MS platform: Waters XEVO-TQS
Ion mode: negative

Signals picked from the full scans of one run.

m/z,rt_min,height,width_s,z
299.162,0.31,2.1e6,16,-
235.208,0.31,2.0e6,16,-
217.795,0.44,2.2e6,21,-
252.941,0.44,2.0e6,11,-
498.247,0.44,1.7e6,26,-
237.129,0.48,2.2e6,24,-
234.888,0.53,2.3e6,13,-
310.557,0.53,2.1e6,21,-
266.961,0.57,2.1e6,24,-
266.833,0.57,1.9e6,24,-
292.569,0.57,1.9e6,13,-
170.740,0.62,2.3e6,37,-
135.911,0.66,2.1e6,24,-
118.945,0.66,2.1e6,21,-
284.502,0.70,2.2e6,16,-
298.458,0.70,1.9e6,21,-
220.932,0.75,2.2e6,18,-
118.817,0.75,2.2e6,18,-
253.069,0.75,2.1e6,26,-
314.782,0.79,2.2e6,21,-
380.655,0.79,2.2e6,13,-
421.432,0.79,2.1e6,45,-
256.655,0.79,2.0e6,21,-
298.650,0.84,2.2e6,69,-
399.155,0.84,2.2e6,34,-
381.231,0.84,1.9e6,16,-
399.283,0.88,2.1e6,13,-
338.661,0.88,1.9e6,21,-
114.592,0.92,2.3e6,21,-
119.009,0.92,2.2e6,45,-
234.952,0.92,1.8e6,26,-
241.162,0.97,2.1e6,42,-
632.668,0.97,1.8e6,16,-
256.590,1.01,1.7e6,21,-
398.899,1.05,2.3e6,24,-
252.749,1.05,2.1e6,24,-
174.581,1.10,2.3e6,50,-
234.888,1.14,2.0e6,26,-
421.176,1.14,2.0e6,18,-
196.604,1.19,2.3e6,26,-
119.137,1.19,1.9e6,18,-
135.783,1.23,2.3e6,32,-
310.941,1.23,2.0e6,26,-
135.911,1.27,2.3e6,29,-
134.439,1.27,2.3e6,26,-
451.582,1.27,1.9e6,26,-
161.072,1.32,2.3e6,50,-
159.664,1.36,2.4e6,40,-
175.093,1.36,2.2e6,21,-
399.347,1.36,1.9e6,13,-
161.200,1.36,1.8e6,11,-
135.655,1.41,2.3e6,18,-
252.941,1.41,2.1e6,18,-
135.975,1.45,2.3e6,16,-
240.970,1.45,2.2e6,76,-
380.783,1.49,1.8e6,18,-
234.952,1.49,1.7e6,42,-
324.961,1.54,2.2e6,92,-
398.899,1.54,2.2e6,18,-
479.619,1.54,2.2e6,18,-
168.947,1.54,2.1e6,29,-
311.133,1.58,2.1e6,58,-
281.109,1.58,2.0e6,21,-
252.813,1.58,2.0e6,29,-
398.643,1.63,2.3e6,18,-
168.691,1.63,2.0e6,21,-
95.128,1.63,1.9e6,21,-
339.237,1.63,1.9e6,42,-
264.977,1.63,1.7e6,29,-
283.926,1.67,2.3e6,61,-
298.970,1.67,2.2e6,24,-
160.432,1.67,2.2e6,26,-
283.990,1.71,2.3e6,61,-
165.106,1.71,2.1e6,16,-
325.345,1.71,2.1e6,34,-
339.045,1.71,1.8e6,55,-
325.089,1.76,2.3e6,16,-
311.326,1.76,2.2e6,24,-
114.656,1.76,2.1e6,42,-
114.592,1.76,1.6e6,79,-
197.052,1.80,2.3e6,40,-
325.217,1.80,2.1e6,50,-
156.783,1.80,1.7e6,24,-
100.058,1.85,2.1e6,24,-
154.734,1.85,2.0e6,29,-
311.070,1.85,1.9e6,18,-
135.079,1.85,1.9e6,13,-
169.011,1.85,1.8e6,58,-
338.917,1.85,1.6e6,42,-
292.889,1.85,1.2e6,26,-
135.975,1.89,1.9e6,53,-
194.748,1.89,1.4e6,29,-
160.816,1.93,2.0e6,47,-
498.311,1.93,2.0e6,29,-
195.004,1.93,1.7e6,21,-
157.103,1.93,1.6e6,24,-
118.817,1.93,1.4e6,11,-
235.016,1.98,1.6e6,34,-
136.808,1.98,1.5e6,32,-
253.005,1.98,1.5e6,21,-
325.025,2.02,1.5e6,66,-
288.407,2.02,1.3e6,26,-
147.179,2.06,2.3e6,21,-
576.276,2.06,1.9e6,29,-
58.442,2.11,1.9e6,53,-
398.579,2.11,1.9e6,34,-
174.837,2.11,1.8e6,40,-
241.162,2.15,2.3e6,18,-
161.008,2.15,2.2e6,40,-
284.438,2.15,1.8e6,16,-
135.079,2.15,1.8e6,32,-
136.104,2.15,1.7e6,92,-
234.760,2.15,1.7e6,47,-
135.719,2.15,1.6e6,40,-
168.755,2.20,2.2e6,40,-
121.186,2.20,2.0e6,32,-
146.731,2.20,1.8e6,21,-
135.847,2.20,1.8e6,29,-
241.034,2.20,1.8e6,18,-
135.911,2.20,1.8e6,24,-
398.835,2.20,1.7e6,45,-
269.138,2.20,1.7e6,18,-
168.819,2.20,1.6e6,29,-
311.005,2.24,2.3e6,24,-
479.555,2.24,2.2e6,50,-
398.771,2.24,2.2e6,26,-
172.404,2.24,2.2e6,45,-
265.169,2.24,2.1e6,13,-
266.897,2.24,1.6e6,18,-
398.707,2.24,1.6e6,26,-
632.156,2.24,1.5e6,32,-
137.064,2.28,1.8e6,66,-
135.783,2.28,1.6e6,45,-
174.773,2.28,1.2e6,21,-
282.582,2.33,2.3e6,58,-
143.786,2.33,1.8e6,29,-
146.603,2.33,1.6e6,16,-
576.020,2.33,1.5e6,18,-
325.217,2.33,1.3e6,40,-
325.153,2.37,2.1e6,63,-
168.691,2.37,1.9e6,26,-
168.947,2.37,1.8e6,32,-
264.913,2.37,1.7e6,13,-
118.945,2.37,1.2e6,24,-
151.405,2.42,2.3e6,61,-
325.409,2.42,2.3e6,24,-
632.412,2.46,2.3e6,42,-
284.054,2.46,1.8e6,47,-
269.010,2.46,1.7e6,26,-
202.110,2.46,1.7e6,32,-
232.327,2.46,1.4e6,21,-
61.451,2.46,1.4e6,40,-
174.645,2.46,1.1e6,29,-
136.872,2.50,1.5e6,24,-
451.646,2.50,1.0e6,37,-
168.883,2.55,2.3e6,66,-
284.438,2.55,1.9e6,76,-
268.882,2.55,1.6e6,45,-
160.560,2.55,1.6e6,40,-
254.542,2.55,1.3e6,24,-
143.914,2.55,1.2e6,37,-
116.512,2.55,1.1e6,13,-
288.343,2.64,1.2e6,13,-
125.988,2.68,1.0e6,26,-
398.771,2.72,2.1e6,32,-
283.798,2.72,2.0e6,111,-
146.731,2.72,1.7e6,11,-
269.074,2.72,1.4e6,24,-
241.226,2.72,1.4e6,21,-
632.604,2.72,1.3e6,24,-
119.201,2.72,1.3e6,29,-
268.818,2.72,1.2e6,63,-
125.924,2.77,2.0e6,34,-
479.619,2.77,1.5e6,24,-
398.707,2.77,1.4e6,37,-
576.212,2.77,1.3e6,29,-
150.445,2.77,1.1e6,26,-
293.145,2.77,1.0e6,18,-
201.406,2.77,1.0e6,21,-
451.518,2.81,2.1e6,116,-
120.802,2.81,1.7e6,29,-
169.139,2.81,1.4e6,18,-
136.680,2.81,1.3e6,29,-
92.952,2.81,1.3e6,29,-
137.128,2.81,1.1e6,18,-
169.011,2.86,2.3e6,29,-
232.391,2.90,2.1e6,90,-
92.759,2.90,1.5e6,18,-
240.778,2.90,1.3e6,24,-
202.238,2.90,1.2e6,21,-
231.879,2.90,1.1e6,13,-
398.579,2.90,1.1e6,18,-
121.058,2.94,2.3e6,21,-
398.899,2.94,1.9e6,32,-
284.374,2.94,1.8e6,47,-
170.548,2.94,1.4e6,29,-
231.943,2.94,1.2e6,26,-
479.491,2.99,1.9e6,40,-
284.246,2.99,1.9e6,26,-
168.947,2.99,1.4e6,13,-
